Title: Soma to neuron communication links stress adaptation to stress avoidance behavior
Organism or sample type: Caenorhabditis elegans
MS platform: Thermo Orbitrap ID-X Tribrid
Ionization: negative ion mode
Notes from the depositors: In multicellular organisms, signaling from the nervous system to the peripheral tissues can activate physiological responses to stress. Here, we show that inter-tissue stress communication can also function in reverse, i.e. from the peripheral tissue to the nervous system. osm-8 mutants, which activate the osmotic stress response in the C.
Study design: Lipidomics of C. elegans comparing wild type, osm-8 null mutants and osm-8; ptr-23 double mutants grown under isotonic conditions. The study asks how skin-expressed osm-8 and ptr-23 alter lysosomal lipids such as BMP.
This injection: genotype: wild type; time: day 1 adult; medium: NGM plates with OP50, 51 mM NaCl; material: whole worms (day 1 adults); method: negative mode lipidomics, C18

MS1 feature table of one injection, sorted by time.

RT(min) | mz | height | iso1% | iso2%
3.98 | 313.0782 | 1.0e5 | - | -
3.98 | 481.4257 | 9.9e4 | - | -
3.98 | 533.2598 | 7.1e4 | - | -
3.98 | 537.4519 | 5.3e4 | - | -
4.01 | 431.3161 | 2.7e5 | - | -
4.01 | 335.2201 | 2.7e5 | - | -
4.01 | 461.3115 | 2.5e5 | - | -
4.01 | 463.3273 | 1.5e5 | - | -
4.01 | 501.1284 | 1.3e5 | - | -
4.01 | 491.3373 | 1.0e5 | - | -
4.03 | 608.3929 | 3.9e5 | 34 | -
4.03 | 506.3248 | 2.1e5 | - | -
4.03 | 522.3195 | 1.7e5 | - | -
4.03 | 509.4206 | 1.4e5 | - | -
4.03 | 561.0953 | 8.3e4 | - | -
4.03 | 535.4361 | 6.9e4 | - | -
4.03 | 563.2707 | 5.2e4 | - | -
4.06 | 435.1510 | 1.1e5 | - | -
4.06 | 539.4313 | 1.1e5 | - | -
4.06 | 455.3162 | 8.8e4 | - | -
4.06 | 346.1584 | 5.0e4 | - | -
4.06 | 559.3492 | 4.8e4 | - | -
4.08 | 376.1838 | 4.8e5 | 24 | 21
4.08 | 359.1529 | 1.7e5 | - | -
4.08 | 259.2429 | 1.1e5 | - | -
4.08 | 402.3219 | 9.1e4 | - | -
4.08 | 457.1871 | 8.2e4 | - | -
4.08 | 411.1606 | 6.6e4 | - | -
4.08 | 447.2594 | 5.3e4 | - | -
4.11 | 452.3142 | 4.2e5 | - | -
4.11 | 565.2865 | 1.1e5 | - | -
4.11 | 429.3216 | 1.0e5 | - | -
4.11 | 291.0905 | 8.6e4 | - | -
4.11 | 541.3742 | 5.8e4 | - | -
4.13 | 562.3121 | 4.1e5 | - | -
4.13 | 395.3525 | 1.3e5 | - | -
4.13 | 465.3943 | 7.4e4 | - | -
4.13 | 299.2225 | 5.9e4 | - | -
4.13 | 427.2333 | 5.4e4 | - | -
4.16 | 469.3641 | 7.3e4 | - | -
4.16 | 900.5370 | 7.1e4 | - | -
4.16 | 587.1472 | 4.6e4 | - | -
4.18 | 506.3246 | 4.2e5 | - | -
4.18 | 916.5324 | 3.3e5 | 52 | -
4.18 | 569.1365 | 1.8e5 | 50 | -
4.18 | 279.2211 | 1.6e5 | - | -
4.18 | 643.1555 | 6.4e4 | - | -
4.18 | 545.3688 | 5.6e4 | - | -
4.18 | 311.1134 | 5.3e4 | - | -
4.18 | 507.2442 | 5.2e4 | - | -
4.21 | 323.2201 | 3.0e5 | - | -
4.21 | 372.3115 | 2.8e5 | - | -
4.21 | 329.2483 | 2.5e5 | - | -
4.21 | 421.2437 | 7.0e4 | - | -
4.21 | 517.2286 | 5.7e4 | - | -
4.21 | 443.3009 | 5.2e4 | - | -
4.21 | 288.2924 | 5.2e4 | - | -
4.21 | 474.2857 | 5.1e4 | - | -
4.21 | 310.2022 | 4.8e4 | - | -
4.23 | 443.2383 | 3.2e5 | - | -
4.23 | 476.3140 | 2.2e5 | - | -
4.23 | 635.5249 | 1.7e5 | - | -
4.23 | 417.3124 | 7.4e4 | - | -
4.23 | 426.2315 | 6.9e4 | - | -
4.23 | 459.3142 | 6.8e4 | - | -
4.23 | 270.2152 | 5.1e4 | - | -
4.23 | 505.2285 | 4.5e4 | - | -
4.26 | 609.5096 | 2.0e5 | - | -
4.26 | 447.1869 | 7.4e4 | - | -
4.26 | 583.1887 | 7.0e4 | - | -
4.26 | 510.4239 | 6.7e4 | - | -
4.26 | 912.5591 | 5.8e4 | - | -
4.26 | 441.2853 | 5.3e4 | - | -
4.29 | 465.1980 | 2.0e5 | - | -
4.29 | 398.2332 | 1.6e5 | - | -
4.29 | 293.0700 | 1.5e5 | - | -
4.29 | 596.3929 | 1.3e5 | 46 | -
4.29 | 355.3213 | 1.1e5 | - | -
4.29 | 338.2392 | 6.5e4 | - | -
4.29 | 357.2643 | 5.3e4 | - | -
4.29 | 365.2460 | 5.2e4 | - | -
4.31 | 560.3329 | 7.7e4 | - | -
4.31 | 255.2406 | 6.5e4 | - | -
4.31 | 255.2239 | 6.5e4 | - | -
4.31 | 577.2862 | 4.9e4 | - | -
4.34 | 499.3999 | 1.3e5 | - | -
4.34 | 892.5328 | 7.3e4 | - | -
4.36 | 507.3323 | 3.4e5 | - | -
4.36 | 421.3437 | 1.7e5 | - | -
4.36 | 255.2413 | 6.1e4 | - | -
4.36 | 398.3057 | 6.1e4 | - | -
4.36 | 341.3058 | 5.8e4 | - | -
4.36 | 591.3382 | 4.5e4 | - | -
4.39 | 918.5482 | 1.3e5 | - | -
4.39 | 299.0060 | 5.6e4 | - | -
4.41 | 359.1531 | 2.5e5 | - | -
4.41 | 584.2200 | 1.4e5 | 33 | -
4.41 | 681.2069 | 5.8e4 | - | -
4.44 | 441.3218 | 1.3e5 | 35 | -
4.44 | 427.2850 | 6.1e4 | - | -
4.44 | 557.2012 | 5.6e4 | - | -
4.44 | 563.2351 | 5.6e4 | - | -
4.44 | 459.2422 | 5.2e4 | - | -
4.46 | 432.3327 | 2.5e5 | - | -
4.46 | 340.2855 | 1.4e5 | - | -
4.49 | 549.2916 | 1.2e5 | - | -
4.49 | 497.4207 | 1.2e5 | - | -
4.49 | 469.2541 | 9.7e4 | - | -
4.49 | 628.3205 | 9.7e4 | - | -
4.49 | 493.2473 | 9.6e4 | - | -
4.49 | 498.2186 | 5.9e4 | - | -
4.49 | 295.1185 | 4.7e4 | - | -
4.49 | 367.1757 | 4.7e4 | - | -
4.51 | 894.5485 | 1.3e5 | 71 | -
4.51 | 479.4101 | 8.5e4 | - | -
4.51 | 523.4365 | 6.7e4 | - | -
4.51 | 515.2856 | 5.9e4 | - | -
4.51 | 595.4940 | 4.7e4 | - | -
4.54 | 490.3300 | 2.0e5 | - | -
4.54 | 367.2274 | 1.2e5 | - | -
4.54 | 293.0701 | 1.0e5 | - | -
4.54 | 327.2903 | 1.0e5 | - | -
4.54 | 465.1979 | 9.6e4 | - | -
4.54 | 919.5518 | 7.2e4 | - | -
4.54 | 367.2488 | 5.0e4 | - | -
4.54 | 385.2955 | 4.6e4 | - | -
4.56 | 409.3683 | 1.1e5 | - | -
4.56 | 644.1557 | 6.3e4 | - | -
4.56 | 360.1741 | 6.2e4 | - | -
4.56 | 277.1806 | 6.2e4 | - | -
4.56 | 523.4728 | 6.0e4 | - | -
4.56 | 431.2645 | 6.0e4 | - | -
4.56 | 499.3273 | 5.6e4 | - | -
4.56 | 441.2126 | 5.5e4 | - | -
4.56 | 437.2022 | 5.1e4 | - | -
4.56 | 459.2960 | 4.9e4 | - | -
4.56 | 901.5414 | 4.8e4 | - | -
4.56 | 485.2389 | 4.5e4 | - | -
4.59 | 398.3270 | 4.6e5 | 20 | -
4.59 | 267.2221 | 3.7e5 | - | -
4.59 | 267.2424 | 3.6e5 | - | -
4.59 | 548.3329 | 3.5e5 | 40 | -
4.59 | 267.2407 | 2.5e5 | - | -
4.59 | 447.3141 | 1.0e5 | - | -
4.59 | 443.1932 | 9.6e4 | - | -
4.59 | 267.2501 | 8.7e4 | - | -
4.59 | 419.2645 | 7.6e4 | - | -
4.59 | 463.2543 | 7.3e4 | - | -
4.59 | 551.3071 | 5.7e4 | - | -
4.59 | 327.1082 | 5.7e4 | - | -
4.59 | 455.3374 | 5.5e4 | - | -
4.59 | 491.2857 | 5.5e4 | - | -
4.59 | 285.9996 | 5.4e4 | - | -
4.59 | 563.3071 | 5.4e4 | - | -
4.59 | 591.3018 | 5.4e4 | - | -
4.59 | 527.3583 | 5.2e4 | - | -
4.59 | 573.2911 | 4.8e4 | - | -
4.61 | 403.3060 | 2.9e5 | - | -
4.61 | 431.2385 | 2.6e5 | - | -
4.61 | 641.0902 | 9.4e4 | - | -
4.61 | 622.4084 | 8.2e4 | - | -
4.61 | 288.9978 | 7.1e4 | - | -
4.61 | 581.4784 | 6.9e4 | - | -
4.61 | 912.5589 | 6.5e4 | - | -
4.61 | 499.3636 | 5.5e4 | - | -
4.61 | 392.2002 | 5.4e4 | - | -
4.61 | 296.2673 | 4.8e4 | - | -
4.64 | 577.2325 | 2.2e5 | 43 | -
4.64 | 435.1510 | 1.3e5 | - | -
4.64 | 419.1793 | 1.2e5 | - | -
4.64 | 643.1556 | 8.0e4 | - | -
4.67 | 424.3873 | 1.2e5 | - | -
4.67 | 928.5547 | 8.2e4 | - | -
4.67 | 917.5360 | 6.2e4 | - | -
4.67 | 501.2334 | 4.8e4 | - | -
4.69 | 943.3727 | 2.4e5 | 67 | -
4.69 | 313.0783 | 1.8e5 | - | -
4.69 | 541.3667 | 1.4e5 | - | -
4.69 | 515.1262 | 1.3e5 | 32 | -
4.69 | 604.3632 | 1.0e5 | - | -
4.69 | 297.0469 | 6.2e4 | - | -
4.69 | 390.3124 | 5.4e4 | - | -
4.69 | 375.2517 | 5.3e4 | - | -
4.74 | 299.0058 | 5.7e4 | - | -
4.77 | 496.1737 | 1.8e5 | - | -
4.77 | 331.2641 | 1.4e5 | - | -
4.77 | 369.3369 | 1.2e5 | - | -
4.77 | 742.4434 | 6.7e4 | - | -
4.79 | 513.4157 | 1.2e5 | - | -
4.82 | 503.2136 | 1.6e5 | - | -
4.82 | 856.5322 | 8.0e4 | - | -
4.84 | 423.3839 | 4.8e5 | - | -
4.84 | 289.1291 | 3.4e5 | - | -
4.84 | 389.1812 | 3.3e5 | - | -
4.84 | 447.2231 | 2.0e5 | 23 | -
4.84 | 431.1932 | 2.0e5 | 46 | -
4.84 | 453.3944 | 1.9e5 | - | -
4.84 | 305.1603 | 1.5e5 | - | -
4.84 | 285.0979 | 1.5e5 | - | -
4.84 | 277.1291 | 1.1e5 | - | -
4.84 | 505.2291 | 8.4e4 | - | -
4.84 | 498.2188 | 8.3e4 | - | -
4.84 | 408.1506 | 7.1e4 | - | -
4.84 | 691.3908 | 7.1e4 | - | -
4.84 | 301.0928 | 7.1e4 | - | -
4.84 | 471.2957 | 5.2e4 | - | -
4.87 | 317.1603 | 4.2e5 | - | -
4.87 | 273.0978 | 4.1e5 | 21 | -
4.87 | 373.1863 | 3.3e5 | - | -
4.87 | 431.2283 | 3.0e5 | - | -
4.87 | 287.1134 | 2.9e5 | - | -
4.87 | 433.1123 | 2.6e5 | - | -
4.87 | 275.1498 | 2.5e5 | - | -
4.87 | 430.1130 | 2.3e5 | 47 | 44
4.87 | 413.2205 | 2.3e5 | - | -
4.87 | 285.1341 | 2.2e5 | - | -
4.87 | 387.2019 | 2.1e5 | - | -
4.87 | 533.4547 | 2.0e5 | - | -
4.87 | 355.1581 | 1.9e5 | - | -
4.87 | 435.3142 | 1.6e5 | - | -
4.87 | 419.1918 | 1.6e5 | - | -
4.87 | 291.1448 | 1.6e5 | - | -
4.87 | 473.2825 | 1.5e5 | 45 | -
4.87 | 319.1396 | 1.5e5 | - | -
4.87 | 287.1498 | 1.5e5 | - | -
4.87 | 269.1029 | 1.4e5 | - | -
4.87 | 371.2071 | 1.4e5 | - | -
4.87 | 315.1084 | 1.4e5 | - | -
4.87 | 347.1343 | 1.3e5 | - | -
4.87 | 503.2494 | 1.3e5 | - | -
4.87 | 508.2816 | 1.3e5 | - | -
4.87 | 469.2287 | 1.2e5 | - | -
4.87 | 484.2130 | 1.2e5 | - | -
4.87 | 581.1910 | 1.2e5 | - | -
4.87 | 357.2277 | 1.1e5 | - | -
4.87 | 393.2125 | 1.0e5 | - | -
4.87 | 391.2333 | 9.8e4 | - | -
4.87 | 453.2339 | 9.5e4 | - | -
4.87 | 461.2753 | 9.5e4 | - | -
4.87 | 589.2863 | 9.5e4 | - | -
4.87 | 334.1586 | 9.2e4 | - | -
4.87 | 403.1605 | 9.2e4 | - | -
4.87 | 403.2696 | 8.6e4 | - | -
4.87 | 437.3996 | 8.4e4 | - | -
4.87 | 429.1764 | 8.1e4 | - | -
4.87 | 383.2070 | 7.9e4 | - | -
4.87 | 325.1289 | 7.8e4 | - | -
4.87 | 529.2651 | 7.6e4 | - | -
4.87 | 397.2952 | 7.6e4 | - | -
4.87 | 485.2749 | 7.2e4 | - | -
4.87 | 507.2806 | 7.2e4 | - | -
4.87 | 473.2022 | 7.0e4 | - | -
4.87 | 335.1709 | 6.9e4 | - | -
4.87 | 345.1185 | 6.9e4 | - | -
4.87 | 529.3011 | 6.6e4 | - | -
4.87 | 591.3382 | 6.5e4 | - | -
4.87 | 346.1585 | 6.3e4 | - | -
4.87 | 353.1965 | 5.2e4 | - | -
4.89 | 403.1969 | 2.5e5 | - | -
4.89 | 403.2333 | 1.5e5 | - | -
4.89 | 321.1552 | 1.4e5 | - | -
4.89 | 375.2385 | 1.2e5 | - | -
4.89 | 465.2338 | 1.1e5 | - | -
4.89 | 395.1919 | 9.9e4 | - | -
4.89 | 399.1654 | 9.5e4 | - | -
4.89 | 452.1771 | 9.5e4 | - | -
4.89 | 589.3224 | 7.5e4 | - | -
4.89 | 421.2440 | 7.5e4 | - | -
4.89 | 451.2179 | 7.4e4 | - | -
4.89 | 797.4384 | 6.9e4 | - | -
4.89 | 435.1863 | 6.7e4 | - | -
4.89 | 494.2236 | 6.6e4 | - | -
4.89 | 389.1449 | 6.5e4 | - | -
4.89 | 481.2288 | 6.4e4 | - | -
4.89 | 577.2860 | 5.8e4 | - | -
4.89 | 466.1924 | 5.3e4 | - | -
4.92 | 577.2324 | 2.9e5 | - | -
4.92 | 537.4884 | 2.6e5 | - | -
4.92 | 347.2072 | 1.0e5 | - | -
4.92 | 355.2487 | 7.6e4 | - | -
4.92 | 535.3119 | 6.8e4 | - | -
4.92 | 510.2184 | 6.5e4 | - | -
4.92 | 330.1637 | 6.5e4 | - | -
4.92 | 455.2282 | 6.1e4 | - | -
4.92 | 441.2490 | 5.7e4 | - | -
4.94 | 753.4491 | 3.6e5 | 44 | -
4.94 | 491.3587 | 2.8e5 | 21 | -
4.94 | 535.2755 | 1.5e5 | - | -
4.94 | 457.2089 | 1.3e5 | - | -
4.94 | 458.2080 | 9.5e4 | - | -
4.94 | 900.5374 | 8.6e4 | - | -
4.94 | 547.3121 | 7.4e4 | - | -
4.94 | 305.1239 | 6.8e4 | - | -
4.94 | 447.1867 | 6.5e4 | - | -
4.94 | 457.3164 | 5.4e4 | - | -
4.97 | 445.2542 | 4.8e5 | 30 | -
4.97 | 295.2641 | 4.5e5 | 27 | -
4.97 | 585.4860 | 2.8e5 | - | -
4.97 | 489.3428 | 2.8e5 | - | -
4.97 | 461.3301 | 1.7e5 | - | -
4.97 | 439.2371 | 1.7e5 | - | -
4.97 | 399.3110 | 1.6e5 | - | -
4.97 | 343.1394 | 1.6e5 | - | -
4.97 | 288.2922 | 1.1e5 | - | -
4.97 | 377.2361 | 1.0e5 | - | -
4.97 | 454.1925 | 9.9e4 | - | -
4.97 | 355.1393 | 9.7e4 | - | -
4.97 | 920.5643 | 9.6e4 | - | -
4.97 | 392.1556 | 8.3e4 | - | -
4.97 | 487.2908 | 7.9e4 | - | -
4.97 | 331.2125 | 7.5e4 | - | -
4.97 | 341.1233 | 7.4e4 | - | -
4.97 | 509.2603 | 6.6e4 | - | -
4.97 | 591.3023 | 5.6e4 | - | -
4.97 | 858.5493 | 5.5e4 | - | -
4.97 | 541.3741 | 5.3e4 | - | -
4.97 | 499.2912 | 4.9e4 | - | -
5.00 | 493.4257 | 9.5e4 | - | -
5.00 | 432.2315 | 8.0e4 | - | -
5.00 | 563.3068 | 7.7e4 | - | -
5.00 | 300.1532 | 6.6e4 | - | -
5.00 | 499.2544 | 5.5e4 | - | -
5.02 | 467.4102 | 6.4e4 | - | -
5.02 | 563.2705 | 5.9e4 | - | -
5.05 | 788.5076 | 4.7e4 | - | -
5.07 | 878.5539 | 2.2e5 | 53 | -
5.07 | 341.3057 | 1.5e5 | - | -
5.10 | 255.2240 | 5.5e4 | - | -
5.12 | 480.3455 | 3.6e5 | 27 | -
5.17 | 882.5493 | 1.2e5 | 60 | -
5.17 | 872.5644 | 6.6e4 | 56 | -
5.20 | 446.3483 | 1.4e5 | - | -
5.20 | 697.3592 | 1.0e5 | 58 | -
5.22 | 389.2669 | 2.7e5 | - | -
5.22 | 325.2746 | 1.2e5 | - | -
5.22 | 510.3792 | 8.5e4 | - | -
5.22 | 519.2445 | 7.9e4 | - | -
5.25 | 527.4314 | 1.4e5 | - | -
5.25 | 501.2335 | 7.7e4 | - | -
5.25 | 902.5540 | 6.8e4 | - | -
5.25 | 918.5489 | 6.6e4 | - | -
5.28 | 830.4969 | 6.9e4 | - | -
5.28 | 367.0885 | 5.1e4 | - | -
5.30 | 559.4578 | 1.4e5 | - | -
5.30 | 433.2540 | 1.4e5 | - | -
5.30 | 481.2287 | 5.6e4 | - | -
5.33 | 269.2386 | 1.4e5 | - | -
5.33 | 551.4676 | 7.2e4 | - | -
5.33 | 756.4672 | 5.8e4 | - | -
5.33 | 436.1819 | 5.8e4 | - | -
5.33 | 392.2002 | 5.2e4 | - | -
5.35 | 297.2796 | 1.9e5 | - | -
5.35 | 882.5267 | 1.1e5 | - | -
5.35 | 311.1133 | 5.6e4 | - | -
5.38 | 403.3060 | 2.5e5 | 29 | -
5.38 | 641.5723 | 2.3e5 | - | -
5.38 | 613.5407 | 2.0e5 | 49 | -
5.38 | 479.3374 | 1.6e5 | 35 | -
5.38 | 299.0059 | 6.4e4 | - | -
5.38 | 427.2334 | 6.0e4 | - | -
5.38 | 643.1557 | 5.3e4 | - | -
5.40 | 443.3375 | 7.8e4 | - | -
5.45 | 555.3828 | 8.3e4 | - | -
5.45 | 870.5484 | 5.3e4 | - | -
5.50 | 351.2512 | 3.0e5 | - | -
5.50 | 896.5645 | 2.7e5 | 61 | -
5.50 | 880.5694 | 9.2e4 | 47 | -
5.50 | 938.5148 | 6.1e4 | - | -
5.53 | 413.3268 | 4.6e5 | 24 | -
5.53 | 844.5121 | 1.5e5 | 59 | -
5.53 | 333.2796 | 1.4e5 | - | -
5.55 | 727.4337 | 3.3e5 | 43 | -
5.55 | 387.3111 | 1.1e5 | - | -
5.55 | 425.3055 | 7.8e4 | - | -
5.58 | 813.4700 | 3.8e5 | 49 | -
5.58 | 377.2669 | 2.3e5 | 23 | -
5.58 | 860.5645 | 1.0e5 | 45 | -
5.61 | 305.0229 | 6.7e4 | - | -
5.61 | 313.0784 | 6.5e4 | - | -
5.61 | 353.3056 | 4.5e4 | - | -
5.63 | 856.5337 | 6.7e4 | - | -
5.63 | 492.3454 | 4.8e4 | - | -
5.66 | 509.1699 | 2.2e5 | 33 | 14
5.66 | 577.2326 | 1.9e5 | 36 | -
5.66 | 894.5488 | 7.8e4 | - | -
5.66 | 258.1061 | 6.0e4 | - | -
5.68 | 437.3248 | 5.5e4 | - | -
5.68 | 288.9977 | 5.3e4 | - | -
5.71 | 395.3526 | 4.0e5 | 36 | -
5.73 | 794.4964 | 1.5e5 | 41 | -
5.73 | 914.5146 | 6.4e4 | 64 | -
5.76 | 522.3561 | 4.4e5 | 32 | -
5.76 | 397.3682 | 1.8e5 | - | -
5.78 | 405.1761 | 1.7e5 | - | -
5.78 | 731.4649 | 7.3e4 | - | -
5.78 | 371.1341 | 5.2e4 | - | -
5.81 | 898.5790 | 6.2e4 | - | -
5.81 | 899.5832 | 5.7e4 | - | -
5.81 | 396.1506 | 5.0e4 | - | -
5.81 | 470.1874 | 4.9e4 | - | -
